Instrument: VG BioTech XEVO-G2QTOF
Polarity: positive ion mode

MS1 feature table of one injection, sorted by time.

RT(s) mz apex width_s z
768 138.979 3.0e2 1 -
768 260.951 2.9e2 1 -
768 190.977 4.9e2 1 -
768 308.887 4.2e2 1 -
768 179.997 3.4e2 1 -
768 142.959 3.1e2 1 -
768 180.993 4.3e2 1 -
768 221.996 3.6e2 1 -
768 145.985 3.4e2 2 -
768 117.959 2.7e2 2 -
768 225.990 2.7e2 2 -
768 155.968 3.2e2 1 -
768 275.883 2.8e2 1 -
768 200.997 3.7e2 1 -
768 328.893 3.3e2 0 -
768 462.825 3.0e2 1 -
768 247.943 2.9e2 2 -
768 203.973 3.4e2 2 -
768 285.890 2.8e2 1 -
768 183.964 6.1e2 1 -
768 202.995 3.0e2 1 -
769 301.893 5.6e2 2 -
769 299.914 3.9e2 1 -
769 273.893 3.6e2 1 -
769 275.890 6.0e2 2 -
769 200.992 4.7e2 1 -
769 165.982 3.5e2 2 -
769 167.999 4.9e2 1 -
769 313.902 2.7e2 1 -
769 184.963 5.5e2 4 -
769 125.964 3.9e2 2 -
769 100.508 2.8e2 1 -
769 187.959 5.0e2 3 -
769 168.486 3.1e2 1 -
769 259.890 4.1e2 1 -
769 170.468 5.0e2 2 -
769 124.956 2.9e2 2 -
769 158.003 6.4e2 3 -
769 201.002 4.5e2 1 -
769 140.965 3.1e2 1 -
